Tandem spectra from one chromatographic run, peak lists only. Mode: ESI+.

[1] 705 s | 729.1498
Product m/z|RA
685.440|4
686.808|92
687.142|95
687.476|56
687.809|27
688.142|7
705.480|20
705.821|30
706.155|100
706.489|100
706.824|71
707.156|34
707.496|14
707.824|6
710.817|4
713.487|6
713.745|3
713.990|3
725.257|5
725.500|10
725.595|87
725.749|3
725.989|4
726.491|6
726.598|72
727.442|7
727.533|6
727.597|18

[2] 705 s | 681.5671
Product m/z|RA
117.093|9
186.126|8
313.202|10
337.106|43
338.111|10
351.226|8
365.138|85
366.142|21
371.241|7
380.249|17
380.752|8
389.252|15
409.270|22
409.772|13
438.292|22
438.790|11
447.295|17
467.311|22
467.812|12
496.331|16
496.836|11
505.340|7
525.354|13
525.856|7
554.372|9
621.419|7
679.464|7
681.568|100

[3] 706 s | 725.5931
Product m/z|RA
685.443|2
686.810|14
687.140|12
687.473|11
687.808|5
688.473|2
705.484|7
705.820|17
706.155|73
706.489|80
706.576|2
706.823|44
707.158|19
707.486|8
707.726|4
707.805|2
707.970|2
713.494|3
716.087|3
721.885|2
722.103|2
722.280|2
722.496|5
723.474|2
723.569|3
723.598|3
724.000|3
725.595|100

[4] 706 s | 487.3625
Product m/z|RA
90.978|5
158.963|4
485.360|4
487.363|100

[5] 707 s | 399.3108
Product m/z|RA
90.978|4
129.989|12
158.966|3
261.108|3
397.292|3
399.311|100

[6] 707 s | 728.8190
Product m/z|RA
685.440|2
686.809|26
687.139|34
687.475|16
687.811|7
688.140|3
705.482|13
705.816|9
706.154|95
706.297|3
706.489|100
706.824|75
707.157|40
707.490|17
707.832|3
713.487|2
713.731|2
713.995|3
724.995|5
725.084|3
725.173|2
725.247|11
725.497|12
725.592|81
725.752|3
726.597|45

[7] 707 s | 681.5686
Product m/z|RA
175.134|5
313.199|6
331.216|4
337.107|38
338.110|7
351.227|4
365.137|87
366.141|17
371.243|4
380.249|8
389.256|7
409.269|13
409.772|6
438.289|12
438.795|6
447.295|9
467.313|13
467.818|5
496.332|7
496.838|6
505.337|5
525.356|6
525.858|5
554.373|5
621.427|5
679.464|7
679.550|4
681.567|100

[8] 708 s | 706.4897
Product m/z|RA
158.965|1
226.954|2
365.138|3
366.141|1
686.807|21
687.142|21
687.476|12
687.809|5
688.142|2
688.477|1
704.468|1
706.489|100

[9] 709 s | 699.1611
Product m/z|RA
117.091|7
158.965|11
186.125|7
226.952|39
380.248|12
389.252|9
409.271|13
438.290|13
447.294|9
467.316|18
467.812|7
496.332|10
505.335|10
525.354|8
629.457|11
695.466|9
695.870|10
695.985|7
696.077|8
696.139|85
696.472|100
696.716|11
696.808|54
696.963|14
697.137|32
697.221|12
697.470|16
697.539|7

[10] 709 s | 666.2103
Product m/z|RA
90.976|4
158.965|12
226.952|28
329.213|6
337.098|5
662.432|4
663.128|5
663.464|100
663.556|40
663.692|23
663.945|12
664.191|13
664.326|4
664.383|4
664.471|41
664.553|16
664.573|18
666.211|77

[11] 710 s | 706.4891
Product m/z|RA
226.952|1
365.138|2
686.807|8
687.141|9
687.475|5
687.810|2
688.141|1
706.489|100

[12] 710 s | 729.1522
Product m/z|RA
686.809|7
687.141|7
687.477|5
687.805|3
705.482|4
705.819|4
706.155|96
706.384|2
706.489|100
706.824|74
707.156|35
707.490|14
707.823|4
725.511|3
725.593|22
726.597|21
727.600|6

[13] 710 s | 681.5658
Product m/z|RA
313.200|3
337.106|43
338.110|6
351.231|2
365.138|93
366.142|20
371.250|2
380.243|3
380.755|3
389.254|3
409.268|7
409.773|2
438.293|4
438.794|3
447.291|4
467.313|5
467.813|3
496.330|4
525.353|4
525.859|3
554.380|2
663.446|2
666.458|3
678.462|4
678.570|2
679.457|3
679.543|2
681.567|100

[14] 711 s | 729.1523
Product m/z|RA
686.805|4
687.140|3
687.476|2
705.479|3
705.810|2
706.154|95
706.489|100
706.823|69
707.158|30
707.493|13
707.826|4
725.498|4
725.593|18
726.596|15
727.599|4

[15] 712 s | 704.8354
Product m/z|RA
158.965|19
226.952|58
365.138|52
389.252|8
409.272|10
438.292|13
447.290|10
467.310|11
496.335|10
621.420|10
679.464|9
686.808|88
687.140|100
687.475|36
687.812|11
701.546|11
702.474|11
702.737|21
702.986|15
703.235|13

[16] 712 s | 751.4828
Product m/z|RA
683.501|7
684.501|4
687.141|4
705.476|3
706.155|88
706.489|100
706.669|3
706.825|65
707.157|46
707.497|14
707.827|10
725.088|3
725.167|6
725.502|5
730.167|6
730.486|4
734.094|4
735.504|5
735.756|10
736.004|6
736.260|4
742.502|3
742.712|4
749.179|7
749.513|34
749.785|6
749.845|44
749.958|4

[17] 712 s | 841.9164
Product m/z|RA
226.953|17
265.966|1
294.939|1
362.929|8
430.914|6
498.899|1
566.891|1
687.145|1
706.161|5
706.491|4
706.826|2
707.152|1
783.538|1
805.309|1
805.559|2
809.047|1
822.235|1
822.578|1
825.150|1
827.553|1
830.563|1
838.247|2
838.559|1
838.812|1
839.509|1
839.568|2
839.658|3
841.922|100

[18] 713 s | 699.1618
Product m/z|RA
117.093|29
158.965|30
226.952|100
371.241|21
380.250|43
389.254|35
409.269|66
409.770|29
429.282|21
438.289|56
438.794|40
447.297|47
467.312|57
467.811|25
496.331|31
496.832|26
525.353|53
525.858|31
554.381|28
583.401|22
695.726|19
696.136|50
696.473|81
696.721|29
696.807|40
696.959|19
697.138|22
697.476|22

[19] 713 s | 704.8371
Product m/z|RA
158.964|22
226.954|92
365.136|67
409.272|16
438.291|17
447.294|18
467.314|18
496.331|18
679.462|16
686.808|100
687.141|87
687.477|47
687.813|19
700.938|15
701.566|18
702.485|22
702.734|22
702.993|21
703.236|15

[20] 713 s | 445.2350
Product m/z|RA
90.976|4
158.964|4
179.070|9
259.038|5
315.101|5
333.107|8
337.108|3
389.171|12
390.174|2
443.270|3
443.337|100
443.408|3
445.236|18

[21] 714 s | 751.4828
Product m/z|RA
683.497|6
684.505|3
703.527|2
706.155|80
706.488|100
706.598|2
706.823|68
707.060|2
707.155|29
707.491|13
707.834|2
708.161|2
725.111|2
725.163|2
725.503|3
725.837|2
735.502|4
735.757|4
735.999|3
736.252|3
742.494|2
748.501|3
749.172|3
749.510|32
749.844|27

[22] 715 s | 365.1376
Product m/z|RA
90.977|32
105.036|2
158.966|21
163.080|2
226.952|11
243.098|7
363.218|2
365.138|100

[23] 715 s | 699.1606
Product m/z|RA
158.965|22
175.134|22
186.125|21
226.953|100
313.198|20
362.929|20
371.245|19
380.248|44
380.749|20
389.253|36
409.268|76
409.775|21
438.291|68
438.792|26
447.297|56
467.313|62
467.812|39
496.330|54
496.835|41
505.335|20
525.353|45
525.859|22
554.376|34
583.390|19
621.421|21
679.472|20
696.139|24
696.471|34

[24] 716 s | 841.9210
Product m/z|RA
158.967|2
226.952|18
265.963|1
294.936|2
362.929|7
363.933|1
430.918|5
496.329|1
703.514|2
706.157|4
706.489|4
706.826|4
707.156|2
707.490|2
749.510|1
805.546|2
805.814|1
823.571|1
824.763|1
824.952|1
827.557|1
830.571|2
831.052|1
838.332|1
838.569|3
839.563|3
839.629|2
841.921|100

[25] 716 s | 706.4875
Product m/z|RA
365.137|1
706.487|100

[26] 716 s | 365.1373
Product m/z|RA
90.978|35
105.035|5
158.965|40
226.953|15
243.100|5
363.179|2
363.218|5
365.137|100

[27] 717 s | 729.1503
Product m/z|RA
706.153|94
706.488|100
706.823|70
707.158|32
707.491|14
707.826|4
725.499|4
725.594|6
725.834|2
726.594|5

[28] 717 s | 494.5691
Product m/z|RA
71.090|2
90.977|14
158.965|17
226.954|15
242.284|2
492.458|34
492.548|10
494.568|100

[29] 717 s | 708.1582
Product m/z|RA
706.153|81
706.487|100

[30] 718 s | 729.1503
Product m/z|RA
706.154|93
706.489|100
706.823|65
707.157|35
707.491|14
707.827|5
725.500|4
725.592|5
725.836|3
726.171|2
726.597|3

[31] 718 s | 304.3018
Product m/z|RA
80.051|19
304.301|100

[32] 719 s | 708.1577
Product m/z|RA
706.153|82
706.488|100

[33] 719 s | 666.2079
Product m/z|RA
158.965|17
226.950|26
243.939|3
362.923|3
642.108|8
642.438|8
642.775|4
652.682|4
663.466|75
663.556|100
663.698|19
663.945|21
664.204|8
664.462|32
664.560|61
664.689|6
666.209|88

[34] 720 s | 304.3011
Product m/z|RA
80.050|11
304.301|100

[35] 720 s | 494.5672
Product m/z|RA
90.978|17
108.085|2
112.090|2
158.965|22
226.953|15
242.289|2
270.319|2
492.458|31
492.551|8
494.568|100

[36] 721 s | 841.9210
Product m/z|RA
158.962|1
226.953|25
294.938|2
362.926|8
430.912|7
438.287|1
496.331|1
498.908|2
703.526|10
704.530|7
705.533|1
706.153|4
706.493|5
706.825|6
707.156|2
707.485|1
771.517|2
798.330|1
805.044|1
815.938|1
822.245|1
824.548|1
830.568|2
831.075|1
839.499|3
839.562|3
839.894|1
841.920|100

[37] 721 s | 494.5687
Product m/z|RA
90.977|13
112.091|2
158.966|20
226.952|12
242.284|2
386.381|3
491.436|3
492.458|34
492.551|9
494.566|100

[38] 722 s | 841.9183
Product m/z|RA
158.964|2
226.952|22
227.959|1
294.942|2
362.924|5
419.258|1
430.915|7
467.309|1
498.901|2
554.377|1
703.526|14
704.533|7
705.539|1
706.153|4
706.491|5
706.824|3
707.156|2
707.487|1
771.508|3
798.134|1
805.293|1
823.801|1
830.575|1
838.567|1
838.807|1
839.504|2
839.568|2
841.919|100

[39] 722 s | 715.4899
Product m/z|RA
158.965|8
175.136|5
226.951|12
389.250|7
399.213|5
409.272|6
437.295|4
438.284|7
447.296|6
467.816|6
563.370|5
679.465|7
694.587|6
696.473|5
700.484|5
704.669|6
705.075|5
711.817|8
712.145|15
712.488|5
712.583|6
712.814|5
713.265|10
713.492|59
713.615|5
713.741|73
713.871|11
715.483|100

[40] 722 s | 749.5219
Product m/z|RA
419.254|4
703.527|39
704.528|17
705.535|4
706.041|2
706.154|99
706.487|100
706.820|71
707.094|3
707.158|30
707.490|11
707.827|3
724.834|6
725.087|3
725.165|12
725.498|14
725.836|17
726.167|8
726.505|2
733.493|3
733.684|3
733.895|4
734.087|3
734.282|3
746.511|3
746.758|4
747.014|3

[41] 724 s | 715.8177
Product m/z|RA
158.967|6
226.953|19
243.947|5
380.251|4
389.249|5
409.268|6
438.285|4
447.294|6
467.308|7
496.331|6
505.342|5
554.373|5
563.383|4
700.469|6
702.727|5
704.689|5
707.272|4
712.143|4
712.827|5
713.085|6
713.280|9
713.489|51
713.585|6
713.739|50
713.884|5
713.989|45
714.240|31
715.820|100

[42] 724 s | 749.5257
Product m/z|RA
419.254|2
703.528|30
704.530|16
705.531|6
706.063|3
706.153|76
706.487|100
706.721|2
706.821|60
707.157|30
707.489|9
707.822|3
724.832|9
725.162|8
725.497|24
725.833|22
726.169|15
726.499|6
726.840|2
733.480|3
733.686|4
733.885|3
734.092|2
735.996|2
746.499|2
747.016|2
747.611|3
747.751|2

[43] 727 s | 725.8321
Product m/z|RA
706.152|87
706.486|100
706.819|53
707.156|23
707.486|9
707.821|2
725.833|39

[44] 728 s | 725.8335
Product m/z|RA
706.152|91
706.486|100
706.822|57
707.154|23
707.487|7
707.822|2
725.833|47

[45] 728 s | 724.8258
Product m/z|RA
226.952|3
706.045|3
706.152|92
706.487|100
706.822|66
707.155|22
707.490|7
707.817|2
724.827|12

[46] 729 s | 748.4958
Product m/z|RA
158.965|3
200.951|2
226.952|11
270.977|2
419.258|7
420.256|3
703.527|55
704.528|26
705.517|2
705.544|2
706.152|75
706.487|100
706.820|53
707.156|23
707.492|9
707.817|3
724.817|7
724.876|2
725.167|6
725.432|3
725.495|39
725.834|44
726.168|25
726.505|20
726.834|7
733.688|6
733.880|3
745.421|3

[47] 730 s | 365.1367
Product m/z|RA
90.978|100
105.032|3
158.965|71
159.966|3
184.888|2
226.952|30
363.217|3
365.136|37

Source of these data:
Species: Homo sapiens
Mass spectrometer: impact
Run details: method: C18 reverse phase, positive ESI, Bruker Maxis Impact; extract: methanol-water (1:1); material: feces; clinical group: healthy
Project: SEED Grants - - Fecal
